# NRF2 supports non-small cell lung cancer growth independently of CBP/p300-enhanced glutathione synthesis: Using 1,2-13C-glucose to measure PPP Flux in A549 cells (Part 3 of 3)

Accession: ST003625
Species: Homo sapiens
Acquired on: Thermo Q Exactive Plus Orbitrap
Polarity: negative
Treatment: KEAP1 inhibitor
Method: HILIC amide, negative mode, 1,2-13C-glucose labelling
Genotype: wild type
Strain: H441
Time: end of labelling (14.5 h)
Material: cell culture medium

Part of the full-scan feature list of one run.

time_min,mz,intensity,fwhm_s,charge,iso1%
2.80,61.987,1.7e7,6,-,-
2.80,60.016,1.2e7,1,-,-
2.80,65.013,3.6e6,3,1,4
2.81,106.040,6.6e6,1,-,-
2.82,89.023,3.0e6,1,-,-
2.82,160.910,2.2e6,34,-,-
2.83,60.016,1.3e7,2,-,-
2.84,91.030,9.1e6,1,1,4
2.85,106.040,8.4e6,1,-,-
2.85,65.013,5.1e6,2,-,-
2.85,68.013,1.6e6,1,-,-
2.85,135.067,3.2e6,1,-,-
2.86,119.034,2.1e6,3,-,-
2.87,60.016,1.4e7,4,-,-
2.87,61.017,5.5e6,12,-,-
2.87,135.067,4.4e6,1,-,-
2.87,89.023,2.8e7,2,1,6
2.87,91.030,1.6e7,2,1,3
2.88,89.023,2.3e7,1,-,-
2.91,60.016,1.3e7,2,-,-
2.91,119.034,2.0e6,1,-,-
2.91,61.987,1.7e7,3,-,-
2.91,116.927,1.7e7,59,1,0
2.91,146.965,3.3e6,27,-,-
2.91,212.979,2.1e6,56,-,-
2.91,235.953,1.8e6,50,-,-
2.92,61.017,5.5e6,1,-,-
2.97,89.023,1.8e7,5,-,-
2.97,61.987,1.3e7,2,-,-
2.97,60.016,1.2e7,2,-,-
2.98,65.013,3.3e6,2,-,-
2.99,60.016,1.2e7,2,-,-
3.00,61.987,1.4e7,2,-,-
3.00,119.034,1.9e6,5,-,-
3.02,61.987,1.3e7,2,-,-
3.02,91.030,7.9e6,5,-,-
3.02,119.034,1.9e6,4,-,-
3.04,61.987,1.3e7,1,-,-
3.04,89.023,1.2e7,2,-,-
3.04,65.013,3.6e6,4,-,-
3.05,61.017,4.5e6,1,-,-
3.07,61.987,1.4e7,3,-,-
3.07,119.034,1.8e6,2,-,-
3.08,65.013,4.0e6,2,-,-
3.09,60.016,1.1e7,2,-,-
3.10,119.034,1.7e6,1,-,-
3.10,61.017,4.3e6,2,-,-
3.11,60.016,1.2e7,1,1,1
3.12,61.987,1.4e7,1,-,-
3.12,60.016,1.2e7,1,1,1
3.12,194.905,5.8e6,49,-,-
3.12,119.034,2.1e6,3,-,-
3.13,61.017,4.9e6,6,-,-
3.15,119.034,1.9e6,3,-,-
3.16,60.016,1.2e7,4,-,-
3.18,60.016,1.1e7,1,-,-
3.18,130.086,3.4e6,12,1,7
3.20,61.987,1.4e7,1,-,-
3.20,61.017,4.5e6,3,-,-
3.20,89.023,4.4e6,2,-,-
3.21,65.013,3.0e6,2,-,-
3.22,61.987,1.4e7,2,-,-
3.22,60.016,1.2e7,5,-,-
3.23,65.013,4.1e6,2,-,-
3.23,117.927,2.0e6,46,-,-
3.23,89.023,4.2e6,5,-,-
3.25,61.987,1.4e7,3,-,-
3.25,65.013,3.4e6,2,-,-
3.26,61.017,4.4e6,1,-,-
3.27,60.016,1.2e7,1,-,-
3.27,242.051,1.8e6,6,1,7
3.28,128.034,2.4e6,5,1,6
3.28,61.987,1.4e7,1,-,-
3.28,215.032,2.0e6,6,-,-
3.29,60.016,1.2e7,2,-,-
3.29,61.987,1.4e7,4,-,-
3.29,61.017,4.9e6,3,-,-
3.29,119.034,2.0e6,7,-,-
3.29,158.938,1.9e6,70,-,-
3.32,60.016,1.1e7,2,-,-
3.34,65.013,3.8e6,7,-,-
3.34,60.016,1.2e7,3,-,-
3.35,61.987,1.3e7,2,-,-
3.37,60.016,1.3e7,3,1,1
3.37,65.013,3.5e6,2,-,-
3.38,61.017,4.8e6,3,-,-
3.39,61.987,1.3e7,4,-,-
3.40,60.016,1.2e7,2,-,-
3.41,60.016,1.2e7,2,-,-
3.42,65.013,3.5e6,2,-,-
3.42,60.016,1.1e7,2,-,-
3.43,61.017,4.8e6,4,-,-
3.44,146.965,4.5e6,7,-,-
3.45,61.987,1.2e7,1,-,-
3.45,60.016,1.2e7,1,1,2
3.45,119.034,2.0e6,9,-,-
3.47,61.017,4.9e6,3,-,-
3.50,89.023,2.3e6,3,-,-
3.51,61.987,1.6e7,4,-,-
3.51,217.002,1.1e7,66,1,7
3.51,65.013,2.7e6,3,-,-
3.51,60.016,1.2e7,4,-,-
3.52,119.034,2.8e6,4,-,-
3.53,60.016,1.2e7,2,1,2
3.53,119.034,2.7e6,1,-,-
3.54,60.016,1.2e7,1,1,2
3.54,65.013,3.1e6,1,-,-
3.55,61.987,1.6e7,3,-,-
3.56,244.058,5.7e6,7,1,5
3.56,65.013,3.4e6,5,-,-
3.56,89.023,2.8e6,2,-,-
3.57,217.039,6.7e6,6,1,5
3.57,181.062,6.5e6,6,1,5
3.57,119.034,2.9e6,3,1,7
3.57,60.016,1.2e7,2,1,2
3.57,89.023,2.8e6,5,-,-
3.57,115.030,2.0e6,6,-,-
3.59,60.016,1.3e7,4,-,-
3.60,61.017,4.7e6,2,-,-
3.60,119.034,2.2e6,2,-,-
3.61,61.017,4.9e6,4,-,-
3.65,65.013,2.6e6,2,-,-
3.66,61.987,1.1e7,8,-,-
3.66,127.000,1.9e6,34,-,-
3.66,60.016,1.3e7,3,-,-
3.66,146.965,4.9e6,16,-,-
3.67,60.016,1.1e7,2,-,-
3.68,119.034,2.0e6,2,-,-
3.68,61.017,4.8e6,3,-,-
3.69,65.013,3.6e6,3,-,-
3.71,60.016,1.1e7,1,-,-
3.71,65.013,3.5e6,6,-,-
3.72,60.016,1.2e7,2,1,1
3.75,117.927,1.5e6,31,-,-
3.76,119.034,2.0e6,5,-,-
3.78,60.016,1.2e7,2,-,-
3.79,119.034,2.0e6,2,-,-
3.80,61.987,1.1e7,6,-,-
3.81,119.034,1.7e6,1,-,-
3.82,61.017,4.7e6,2,-,-
3.83,60.016,1.2e7,1,1,0
3.84,61.017,5.0e6,3,-,-
3.84,119.034,2.0e6,2,-,-
3.85,60.016,1.2e7,3,-,-
3.85,343.046,5.9e6,6,1,20
3.86,65.013,2.8e6,3,-,-
3.86,117.018,2.6e7,3,1,5
3.87,216.098,2.8e7,2,1,9
3.87,60.016,1.1e7,1,-,-
3.88,65.013,2.5e6,1,-,-
3.89,61.987,1.1e7,2,-,-
3.90,88.039,2.1e6,4,-,-
3.90,116.927,1.3e7,18,-,-
3.90,61.017,4.6e6,2,-,-
3.91,60.016,1.2e7,2,-,-
3.91,119.034,1.9e6,7,-,-
3.91,65.013,2.4e6,3,-,-
3.93,447.083,1.9e6,7,1,28
3.94,223.038,1.6e6,9,2,27
3.94,61.017,4.6e6,2,-,-
3.95,65.013,2.8e6,5,-,-
3.95,60.016,1.2e7,3,-,-
3.99,61.987,1.0e7,2,-,-
3.99,61.017,4.6e6,1,-,-
4.01,60.016,1.2e7,3,-,-
4.03,65.013,2.6e6,3,-,-
4.03,60.016,1.1e7,2,-,-
4.04,61.987,9.9e6,2,-,-
4.05,60.016,1.2e7,2,-,-
4.05,61.987,1.1e7,5,-,-
4.05,172.957,5.1e6,43,-,-
4.06,146.965,2.4e6,1,-,-
4.06,60.016,1.1e7,2,-,-
4.07,61.017,4.6e6,2,-,-
4.09,60.016,1.2e7,1,-,-
4.11,156.990,9.0e6,4,1,5
4.11,65.013,2.4e6,3,-,-
4.12,119.034,2.0e6,12,-,-
4.12,61.017,4.6e6,1,-,-
4.13,65.013,2.3e6,2,-,-
4.15,146.965,2.1e6,9,-,-
4.15,119.034,1.8e6,2,-,-
4.16,61.017,4.4e6,2,-,-
4.17,61.987,1.0e7,4,-,-
4.18,119.034,1.8e6,1,-,-
4.18,356.049,1.5e6,8,1,13
4.19,61.017,5.0e6,2,-,-
4.19,60.016,1.2e7,7,1,1
4.20,119.034,1.8e6,3,-,-
4.21,65.013,2.2e6,3,-,-
4.21,239.077,1.6e6,2,1,10
4.22,60.016,1.2e7,2,-,-
4.23,60.016,1.1e7,4,-,-
4.23,65.013,2.3e6,2,-,-
4.23,119.034,1.8e6,1,-,-
4.24,61.987,1.0e7,6,-,-
4.25,96.959,8.4e6,1,-,-
4.25,119.034,1.8e6,2,-,-
4.25,272.883,2.2e6,3,-,-
4.26,328.046,3.4e7,4,1,17
